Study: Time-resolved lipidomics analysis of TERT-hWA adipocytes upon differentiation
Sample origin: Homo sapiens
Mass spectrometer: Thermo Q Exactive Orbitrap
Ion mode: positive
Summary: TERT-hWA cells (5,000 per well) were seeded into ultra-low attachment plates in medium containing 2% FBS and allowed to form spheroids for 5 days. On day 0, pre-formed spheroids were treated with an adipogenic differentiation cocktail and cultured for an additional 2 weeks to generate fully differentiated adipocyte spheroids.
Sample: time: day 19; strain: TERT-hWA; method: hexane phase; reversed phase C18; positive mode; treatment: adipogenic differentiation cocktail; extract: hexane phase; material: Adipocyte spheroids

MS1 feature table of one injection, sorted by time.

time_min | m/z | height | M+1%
31.71 | 439.383 | 1.5e5 | -
31.71 | 587.549 | 1.5e5 | -
31.71 | 260.150 | 5.7e4 | -
31.71 | 290.160 | 4.4e4 | -
31.76 | 400.298 | 8.1e4 | -
31.76 | 305.172 | 5.6e4 | -
31.76 | 406.786 | 5.0e4 | -
31.76 | 498.401 | 4.7e4 | -
31.76 | 341.267 | 4.6e4 | -
31.80 | 437.876 | 1.7e5 | -
31.80 | 350.987 | 1.7e5 | -
31.80 | 477.906 | 5.7e4 | -
31.80 | 548.376 | 5.5e4 | -
31.80 | 546.915 | 5.1e4 | -
31.80 | 422.290 | 4.8e4 | -
31.80 | 356.389 | 4.4e4 | -
31.80 | 672.778 | 4.1e4 | -
31.84 | 425.215 | 1.1e5 | -
31.84 | 384.208 | 1.0e5 | -
31.84 | 385.235 | 7.5e4 | -
31.84 | 604.791 | 5.7e4 | -
31.84 | 762.821 | 5.0e4 | -
31.84 | 507.860 | 5.0e4 | -
31.89 | 393.298 | 2.9e5 | 29
31.89 | 686.440 | 1.1e5 | -
31.89 | 335.175 | 9.7e4 | -
31.89 | 261.243 | 9.6e4 | -
31.89 | 272.259 | 5.1e4 | -
31.89 | 738.826 | 5.0e4 | -
31.89 | 295.263 | 4.8e4 | -
31.89 | 571.435 | 4.7e4 | -
31.93 | 348.991 | 1.7e5 | -
31.93 | 303.290 | 6.9e4 | -
31.93 | 445.971 | 6.3e4 | -
31.93 | 256.080 | 5.1e4 | -
31.93 | 402.358 | 4.9e4 | -
31.93 | 674.776 | 4.8e4 | -
31.93 | 311.220 | 4.0e4 | -
31.98 | 336.129 | 2.0e5 | -
31.98 | 573.851 | 1.1e5 | -
31.98 | 327.178 | 6.0e4 | -
31.98 | 761.222 | 4.4e4 | -
32.02 | 264.254 | 1.7e5 | -
32.02 | 299.147 | 1.4e5 | -
32.02 | 252.998 | 1.2e5 | -
32.02 | 293.210 | 7.5e4 | -
32.02 | 386.282 | 5.2e4 | -
32.02 | 368.265 | 5.1e4 | -
32.02 | 672.526 | 4.3e4 | -
32.07 | 478.845 | 2.2e5 | -
32.07 | 321.206 | 5.9e4 | -
32.07 | 465.378 | 5.6e4 | -
32.11 | 302.196 | 1.7e5 | -
32.11 | 284.994 | 1.2e5 | -
32.11 | 481.285 | 1.1e5 | -
32.11 | 313.162 | 8.9e4 | -
32.11 | 337.235 | 8.5e4 | -
32.11 | 323.147 | 6.8e4 | -
32.11 | 315.150 | 5.8e4 | -
32.11 | 257.211 | 4.9e4 | -
32.11 | 317.194 | 4.4e4 | -
32.11 | 585.477 | 4.3e4 | -
32.15 | 410.857 | 2.7e5 | -
32.15 | 412.854 | 1.7e5 | -
32.15 | 281.173 | 1.5e5 | -
32.15 | 614.819 | 1.3e5 | -
32.15 | 271.116 | 1.2e5 | -
32.15 | 588.553 | 7.0e4 | -
32.15 | 606.788 | 5.8e4 | -
32.15 | 818.781 | 5.5e4 | -
32.15 | 304.176 | 5.4e4 | -
32.15 | 278.269 | 5.2e4 | -
32.20 | 469.330 | 1.5e5 | -
32.20 | 349.060 | 1.2e5 | -
32.20 | 331.223 | 8.4e4 | -
32.20 | 439.872 | 6.6e4 | -
32.20 | 556.944 | 5.7e4 | -
32.20 | 538.145 | 5.2e4 | -
32.20 | 309.168 | 5.0e4 | -
32.20 | 336.202 | 5.0e4 | -
32.24 | 342.869 | 2.2e5 | -
32.24 | 369.888 | 1.6e5 | -
32.24 | 559.518 | 1.6e5 | 48
32.24 | 267.158 | 1.1e5 | -
32.24 | 504.348 | 6.1e4 | -
32.24 | 468.873 | 5.5e4 | -
32.24 | 309.131 | 4.9e4 | -
32.24 | 279.194 | 4.6e4 | -
32.24 | 286.202 | 4.3e4 | -
32.24 | 615.580 | 4.2e4 | -
32.29 | 269.136 | 1.5e5 | -
32.29 | 548.829 | 1.1e5 | -
32.29 | 293.173 | 9.2e4 | -
32.29 | 385.154 | 7.8e4 | -
32.29 | 709.826 | 7.0e4 | -
32.29 | 295.212 | 5.8e4 | -
32.29 | 410.940 | 4.8e4 | -
32.29 | 298.246 | 4.8e4 | -
32.29 | 536.861 | 4.6e4 | -
32.33 | 415.273 | 1.3e5 | -
32.33 | 261.110 | 1.2e5 | -
32.33 | 253.142 | 8.2e4 | -
32.33 | 325.199 | 6.9e4 | -
32.33 | 335.256 | 6.1e4 | -
32.33 | 330.170 | 5.6e4 | -
32.37 | 269.210 | 1.9e5 | -
32.37 | 469.394 | 9.1e4 | -
32.37 | 425.907 | 7.6e4 | -
32.37 | 381.341 | 6.4e4 | -
32.37 | 478.927 | 6.1e4 | -
32.37 | 485.360 | 4.8e4 | -
32.37 | 310.200 | 4.7e4 | -
32.42 | 317.136 | 5.5e4 | -
32.42 | 307.189 | 4.9e4 | -
32.42 | 493.894 | 4.9e4 | -
32.42 | 258.170 | 4.7e4 | -
32.46 | 480.841 | 1.4e5 | -
32.46 | 534.863 | 1.3e5 | -
32.46 | 602.851 | 9.6e4 | -
32.46 | 750.794 | 8.3e4 | -
32.46 | 641.838 | 8.2e4 | -
32.46 | 777.814 | 5.2e4 | -
32.46 | 290.160 | 4.6e4 | -
32.46 | 507.860 | 4.5e4 | -
32.51 | 262.051 | 1.8e5 | -
32.51 | 505.864 | 1.6e5 | -
32.51 | 682.807 | 1.1e5 | -
32.51 | 362.759 | 8.3e4 | -
32.51 | 684.804 | 7.0e4 | -
32.51 | 886.769 | 5.1e4 | -
32.55 | 311.929 | 2.2e5 | -
32.55 | 295.152 | 7.3e4 | -
32.55 | 432.281 | 6.1e4 | -
32.55 | 308.207 | 4.2e4 | -
32.60 | 583.880 | 2.9e5 | -
32.60 | 612.879 | 2.5e5 | -
32.60 | 490.870 | 2.5e5 | -
32.60 | 558.858 | 2.4e5 | -
32.60 | 354.895 | 2.4e5 | -
32.60 | 896.798 | 2.3e5 | -
32.60 | 697.850 | 2.1e5 | -
32.60 | 365.106 | 2.1e5 | -
32.60 | 651.868 | 2.1e5 | -
32.60 | 964.785 | 2.0e5 | -
32.60 | 626.845 | 1.8e5 | -
32.60 | 719.855 | 1.8e5 | -
32.60 | 315.178 | 1.7e5 | -
32.60 | 457.278 | 1.7e5 | -
32.60 | 1032.772 | 1.6e5 | -
32.60 | 694.833 | 1.5e5 | -
32.60 | 629.863 | 1.4e5 | -
32.60 | 277.910 | 1.4e5 | -
32.60 | 379.250 | 1.4e5 | -
32.60 | 359.241 | 1.3e5 | -
32.60 | 762.821 | 1.2e5 | -
32.60 | 787.842 | 1.2e5 | -
32.60 | 443.335 | 1.2e5 | -
32.60 | 830.808 | 1.1e5 | -
32.60 | 816.842 | 1.1e5 | -
32.60 | 271.153 | 1.0e5 | -
32.60 | 884.830 | 1.0e5 | -
32.60 | 481.873 | 1.0e5 | -
32.60 | 311.256 | 9.7e4 | -
32.60 | 301.162 | 9.4e4 | -
32.60 | 355.282 | 9.3e4 | -
32.60 | 304.300 | 8.5e4 | -
32.60 | 269.075 | 8.4e4 | -
32.60 | 368.425 | 8.2e4 | -
32.60 | 652.413 | 8.0e4 | -
32.60 | 579.363 | 8.0e4 | -
32.60 | 898.797 | 7.9e4 | -
32.60 | 385.293 | 7.0e4 | -
32.60 | 317.194 | 6.5e4 | -
32.60 | 255.121 | 6.3e4 | -
32.60 | 332.331 | 5.9e4 | -
32.60 | 608.386 | 5.8e4 | -
32.60 | 414.184 | 5.4e4 | -
32.64 | 765.838 | 3.0e5 | -
32.64 | 259.152 | 2.9e5 | -
32.64 | 771.353 | 2.7e5 | -
32.64 | 1144.783 | 2.7e5 | -
32.64 | 270.978 | 2.7e5 | -
32.64 | 731.843 | 2.6e5 | -
32.64 | 1076.796 | 2.6e5 | -
32.64 | 941.322 | 2.6e5 | -
32.64 | 284.331 | 2.4e5 | -
32.64 | 833.825 | 2.3e5 | -
32.64 | 257.136 | 2.3e5 | -
32.64 | 799.831 | 2.3e5 | -
32.64 | 907.328 | 2.2e5 | 150
32.64 | 663.856 | 2.1e5 | -
32.64 | 680.867 | 2.0e5 | -
32.64 | 1043.303 | 2.0e5 | 102
32.64 | 669.372 | 2.0e5 | -
32.64 | 914.814 | 1.9e5 | 71
32.64 | 317.115 | 1.9e5 | -
32.64 | 873.334 | 1.8e5 | 94
32.64 | 975.316 | 1.7e5 | -
32.64 | 413.885 | 1.5e5 | -
32.64 | 748.854 | 1.5e5 | -
